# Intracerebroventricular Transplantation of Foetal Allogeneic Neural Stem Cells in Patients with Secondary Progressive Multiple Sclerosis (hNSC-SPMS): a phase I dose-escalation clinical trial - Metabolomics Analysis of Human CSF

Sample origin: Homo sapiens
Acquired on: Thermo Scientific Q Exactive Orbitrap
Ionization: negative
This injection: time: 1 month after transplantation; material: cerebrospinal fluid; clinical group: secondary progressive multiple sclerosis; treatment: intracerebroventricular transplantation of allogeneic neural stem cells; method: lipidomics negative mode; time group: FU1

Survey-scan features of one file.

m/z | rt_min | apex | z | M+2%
213.025 | 2.30 | 4.0e4 | - | -
265.148 | 2.30 | 3.2e4 | - | -
595.122 | 2.30 | 2.7e4 | - | -
125.071 | 2.30 | 2.2e4 | - | -
202.098 | 2.30 | 1.9e4 | - | -
193.035 | 2.30 | 1.1e5 | - | -
247.031 | 2.30 | 9.2e4 | - | -
470.088 | 2.30 | 6.6e4 | - | -
153.002 | 2.30 | 5.9e4 | - | -
448.119 | 2.30 | 3.2e4 | - | -
136.972 | 2.30 | 3.1e4 | - | -
158.081 | 2.30 | 2.4e4 | - | -
154.097 | 2.30 | 2.2e4 | - | -
164.071 | 2.30 | 1.7e4 | - | -
423.074 | 2.31 | 1.1e5 | - | -
225.061 | 2.31 | 1.1e5 | - | -
207.087 | 2.31 | 8.1e4 | - | -
169.034 | 2.31 | 7.1e4 | - | -
179.019 | 2.31 | 6.8e4 | - | -
211.046 | 2.31 | 6.7e4 | - | -
165.815 | 2.31 | 2.6e4 | - | -
388.270 | 2.32 | 1.0e5 | - | -
565.018 | 2.32 | 6.9e4 | - | -
203.029 | 2.32 | 3.9e4 | - | -
519.104 | 2.32 | 3.3e4 | - | -
388.283 | 2.33 | 1.1e5 | - | -
208.976 | 2.33 | 1.0e5 | - | -
507.139 | 2.33 | 6.9e4 | - | -
359.048 | 2.33 | 6.6e4 | - | -
493.124 | 2.33 | 6.5e4 | - | -
472.066 | 2.33 | 6.5e4 | - | -
655.069 | 2.33 | 5.9e4 | - | -
434.320 | 2.33 | 5.1e4 | - | -
525.079 | 2.33 | 4.7e4 | - | -
473.062 | 2.33 | 4.4e4 | - | -
453.091 | 2.33 | 3.6e4 | - | -
227.986 | 2.33 | 2.4e4 | - | -
232.924 | 2.34 | 1.2e5 | - | -
457.064 | 2.34 | 1.1e5 | 1 | -
471.066 | 2.34 | 9.5e4 | - | -
244.997 | 2.34 | 8.2e4 | - | -
579.070 | 2.34 | 8.1e4 | 1 | -
418.959 | 2.34 | 7.2e4 | - | -
582.050 | 2.34 | 6.9e4 | 1 | -
345.032 | 2.34 | 6.8e4 | - | -
287.045 | 2.34 | 6.6e4 | - | -
171.102 | 2.34 | 6.1e4 | - | -
491.090 | 2.34 | 5.7e4 | - | -
517.030 | 2.34 | 5.2e4 | - | -
305.964 | 2.34 | 5.0e4 | - | -
488.108 | 2.34 | 4.7e4 | - | -
199.133 | 2.34 | 4.2e4 | - | -
302.023 | 2.34 | 3.7e4 | - | -
143.070 | 2.34 | 3.2e4 | - | -
457.050 | 2.34 | 3.0e4 | - | -
1357.249 | 2.34 | 3.0e4 | - | -
431.087 | 2.34 | 2.9e4 | - | -
168.066 | 2.34 | 2.2e4 | - | -
274.972 | 2.36 | 5.9e4 | - | -
313.042 | 2.36 | 5.2e4 | - | -
154.946 | 2.36 | 5.2e4 | - | -
823.115 | 2.36 | 4.6e4 | - | -
463.328 | 2.36 | 3.4e4 | - | -
237.044 | 2.36 | 3.1e4 | - | -
432.124 | 2.36 | 3.0e4 | - | -
270.215 | 2.36 | 3.0e4 | - | -
159.014 | 2.36 | 2.3e4 | - | -
437.025 | 2.36 | 1.1e5 | - | -
479.108 | 2.36 | 7.4e4 | - | -
821.118 | 2.36 | 5.5e4 | - | -
135.055 | 2.36 | 1.5e4 | - | -
257.240 | 2.37 | 1.0e5 | - | -
266.963 | 2.37 | 3.7e4 | - | -
156.066 | 2.37 | 1.5e4 | - | -
323.220 | 2.38 | 2.5e4 | - | -
167.090 | 2.38 | 2.4e4 | - | -
198.113 | 2.39 | 2.5e4 | - | -
327.094 | 2.39 | 2.4e4 | - | -
284.162 | 2.39 | 2.2e4 | - | -
140.070 | 2.40 | 8.2e4 | - | -
371.120 | 2.40 | 5.7e4 | - | -
262.156 | 2.40 | 2.3e4 | - | -
284.268 | 2.41 | 6.5e4 | - | -
655.422 | 2.41 | 5.7e4 | - | -
130.040 | 2.41 | 2.4e4 | - | -
126.904 | 2.41 | 2.2e4 | - | -
396.070 | 2.42 | 1.1e5 | - | -
135.047 | 2.42 | 1.1e5 | - | -
473.283 | 2.42 | 1.1e5 | - | -
301.041 | 2.42 | 1.0e5 | - | -
463.095 | 2.42 | 9.6e4 | - | -
598.129 | 2.42 | 9.0e4 | - | -
159.946 | 2.42 | 8.2e4 | - | -
397.067 | 2.42 | 7.5e4 | - | -
179.905 | 2.42 | 5.3e4 | - | -
430.690 | 2.42 | 5.2e4 | - | -
467.286 | 2.42 | 4.6e4 | - | -
525.041 | 2.42 | 4.1e4 | - | -
595.121 | 2.42 | 3.5e4 | - | -
575.107 | 2.44 | 9.8e4 | - | -
